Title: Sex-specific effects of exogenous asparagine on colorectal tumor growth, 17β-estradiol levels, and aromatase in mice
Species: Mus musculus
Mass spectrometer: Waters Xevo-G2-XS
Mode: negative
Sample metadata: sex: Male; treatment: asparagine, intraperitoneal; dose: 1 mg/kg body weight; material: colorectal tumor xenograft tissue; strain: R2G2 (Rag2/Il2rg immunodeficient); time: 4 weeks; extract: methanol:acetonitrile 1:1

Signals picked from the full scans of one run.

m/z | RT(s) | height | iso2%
90.009 | 21 | 1.5e4 | -
489.276 | 22 | 2.0e4 | 7
281.165 | 22 | 1.6e4 | -
188.985 | 22 | 2.5e4 | -
368.975 | 23 | 3.5e5 | -
412.965 | 23 | 5.8e4 | -
335.058 | 23 | 3.6e4 | -
379.252 | 23 | 3.1e4 | -
380.975 | 23 | 1.5e4 | -
349.000 | 23 | 1.2e4 | -
280.983 | 23 | 4.1e4 | -
330.979 | 23 | 2.5e4 | -
133.039 | 23 | 2.2e4 | -
135.969 | 23 | 1.5e4 | -
172.990 | 23 | 5.2e5 | 3
421.226 | 23 | 2.0e5 | 5
321.210 | 23 | 5.5e4 | -
187.005 | 23 | 3.1e4 | -
180.987 | 23 | 3.0e4 | -
307.192 | 23 | 1.5e4 | -
93.033 | 23 | 1.4e4 | -
293.180 | 24 | 7.4e5 | 4
337.203 | 24 | 7.5e4 | -
230.984 | 24 | 5.7e4 | -
130.991 | 24 | 2.0e4 | -
323.188 | 24 | 2.0e4 | -
265.147 | 24 | 2.1e6 | 4
309.172 | 24 | 3.2e5 | -
265.440 | 24 | 4.2e4 | -
731.455 | 24 | 1.6e4 | 18
168.987 | 24 | 1.2e4 | -
465.306 | 24 | 2.9e6 | 7
279.160 | 24 | 7.6e4 | -
465.695 | 24 | 6.6e4 | -
381.232 | 24 | 4.1e4 | 6
465.809 | 24 | 3.6e4 | -
466.641 | 24 | 2.5e4 | -
466.526 | 24 | 2.4e4 | -
463.285 | 24 | 2.0e4 | -
466.802 | 24 | 1.9e4 | -
931.611 | 24 | 1.4e4 | 24
479.315 | 24 | 1.3e4 | -
473.281 | 25 | 8.6e5 | 2
321.043 | 25 | 3.6e5 | 4
353.199 | 25 | 2.0e5 | 4
209.065 | 25 | 4.8e4 | 9
473.504 | 25 | 1.6e4 | -
297.242 | 25 | 1.5e4 | -
269.210 | 25 | 4.2e4 | -
397.224 | 25 | 7.8e4 | 5
126.904 | 25 | 2.9e4 | -
425.256 | 25 | 2.4e4 | 7
213.961 | 26 | 3.6e4 | 8
469.284 | 26 | 1.3e4 | -
339.199 | 26 | 1.6e6 | 3
441.250 | 26 | 3.2e4 | 7
339.530 | 26 | 1.9e4 | -
325.183 | 27 | 2.3e6 | 4
212.001 | 27 | 5.5e5 | -
325.508 | 27 | 4.3e4 | -
417.208 | 27 | 1.9e4 | 9
311.487 | 27 | 4.6e4 | -
312.351 | 27 | 2.9e4 | -
249.146 | 27 | 2.1e4 | -
311.168 | 27 | 2.1e6 | 4
183.010 | 27 | 3.8e4 | 5
249.149 | 27 | 2.1e4 | -
297.152 | 27 | 7.7e5 | 3
250.142 | 27 | 3.0e4 | -
485.277 | 27 | 1.8e4 | 8
315.134 | 28 | 2.1e4 | -
391.251 | 28 | 1.5e4 | -
323.167 | 28 | 1.5e4 | -
363.220 | 28 | 3.0e4 | -
283.108 | 28 | 2.9e4 | -
653.298 | 28 | 2.7e4 | -
335.187 | 29 | 1.8e4 | -
713.125 | 29 | 1.9e4 | 36
825.103 | 29 | 1.8e4 | 28
855.096 | 29 | 1.8e4 | 80
781.077 | 29 | 1.7e4 | 27
663.518 | 30 | 9.7e4 | -
665.535 | 30 | 9.0e4 | 26
639.519 | 30 | 7.6e4 | -
637.503 | 30 | 7.6e4 | -
543.056 | 30 | 7.2e4 | -
625.058 | 30 | 6.7e4 | 16
699.077 | 30 | 6.5e4 | -
653.535 | 30 | 5.1e4 | -
651.517 | 30 | 4.6e4 | -
679.549 | 30 | 4.4e4 | -
677.534 | 30 | 4.3e4 | -
701.061 | 30 | 4.2e4 | 20
641.090 | 30 | 3.6e4 | 19
661.505 | 30 | 3.6e4 | -
557.107 | 30 | 2.5e4 | -
689.533 | 30 | 2.5e4 | -
307.156 | 30 | 2.4e4 | -
675.519 | 30 | 1.7e4 | -
725.166 | 30 | 1.7e4 | 31
635.488 | 30 | 1.4e4 | -
569.146 | 30 | 3.2e4 | 23
409.308 | 30 | 2.7e4 | -
681.294 | 30 | 2.0e4 | 8
611.485 | 30 | 1.8e4 | -
319.229 | 30 | 1.6e4 | -
625.502 | 30 | 1.4e4 | -
485.069 | 30 | 4.5e5 | 8
305.214 | 30 | 4.3e4 | -
619.053 | 30 | 2.1e4 | 27
545.039 | 31 | 5.5e4 | 14
387.034 | 31 | 5.1e4 | 12
548.063 | 31 | 4.7e4 | 12
301.252 | 31 | 2.9e4 | -
237.051 | 31 | 1.9e4 | -
321.171 | 31 | 1.9e4 | -
233.154 | 31 | 1.7e6 | 1
291.199 | 31 | 8.2e4 | -
695.694 | 31 | 5.3e4 | -
340.233 | 31 | 3.4e4 | -
403.064 | 31 | 3.3e4 | 14
245.190 | 31 | 2.3e4 | -
261.221 | 31 | 2.0e4 | -
181.990 | 31 | 1.4e4 | -
695.427 | 32 | 1.8e6 | 7
205.158 | 32 | 2.4e5 | -
693.409 | 32 | 3.6e4 | -
695.903 | 32 | 2.3e4 | -
253.156 | 32 | 1.7e4 | -
654.536 | 32 | 1.6e4 | -
190.956 | 32 | 1.5e4 | -
681.562 | 32 | 1.4e4 | -
758.421 | 32 | 1.3e4 | -
329.046 | 32 | 5.6e5 | -
277.183 | 32 | 1.2e5 | -
293.158 | 32 | 5.6e4 | 39
355.137 | 32 | 5.4e4 | 7
331.043 | 32 | 3.0e4 | -
375.050 | 32 | 2.9e4 | -
219.173 | 32 | 2.2e4 | -
309.039 | 32 | 1.9e4 | 19
255.229 | 32 | 1.5e4 | -
223.028 | 33 | 1.0e5 | -
692.617 | 33 | 9.9e4 | -
690.603 | 33 | 4.4e4 | -
694.632 | 33 | 4.1e4 | -
706.633 | 33 | 3.2e4 | -
646.612 | 33 | 2.9e4 | -
374.244 | 33 | 2.0e4 | -
185.110 | 33 | 1.8e4 | -
224.026 | 33 | 1.8e4 | -
704.616 | 33 | 1.6e4 | -
644.596 | 33 | 1.5e4 | -
708.645 | 33 | 1.4e4 | -
648.625 | 33 | 1.3e4 | -
211.133 | 33 | 8.3e4 | -
167.143 | 33 | 3.6e4 | -
247.043 | 33 | 1.6e4 | -
582.510 | 33 | 3.2e5 | 20
191.107 | 33 | 5.0e4 | -
538.517 | 33 | 2.1e4 | -
325.076 | 33 | 2.0e4 | -
165.977 | 34 | 1.8e5 | 6
415.307 | 34 | 1.2e5 | 5
536.503 | 34 | 1.2e5 | -
281.247 | 34 | 1.1e5 | -
596.525 | 34 | 1.1e5 | 21
401.290 | 34 | 9.4e4 | 5
580.494 | 34 | 5.1e4 | -
177.091 | 34 | 2.3e4 | -
534.487 | 34 | 2.2e4 | -
241.106 | 34 | 2.0e4 | -
423.274 | 34 | 1.9e4 | -
437.288 | 34 | 1.8e4 | -
594.508 | 34 | 1.8e4 | -
447.274 | 34 | 1.8e4 | -
461.290 | 34 | 1.4e4 | -
554.477 | 34 | 1.4e4 | -
413.290 | 34 | 1.4e5 | -
279.232 | 34 | 1.3e5 | -
239.126 | 34 | 9.7e4 | -
399.275 | 34 | 9.6e4 | -
195.136 | 34 | 9.2e4 | -
653.300 | 34 | 2.1e4 | -
209.987 | 34 | 1.3e4 | -
207.010 | 34 | 1.4e4 | -
392.040 | 34 | 1.3e4 | -
599.500 | 35 | 1.2e5 | 18
110.974 | 35 | 1.8e4 | -
709.607 | 35 | 2.5e4 | -
711.621 | 35 | 1.3e4 | 23
474.360 | 35 | 1.8e4 | -
295.226 | 36 | 1.0e5 | -
297.242 | 36 | 5.9e4 | -
251.059 | 36 | 3.6e4 | -
138.018 | 36 | 3.1e4 | -
512.298 | 36 | 1.8e4 | -
495.307 | 36 | 1.7e4 | -
472.346 | 36 | 1.4e4 | -
435.249 | 36 | 7.0e4 | -
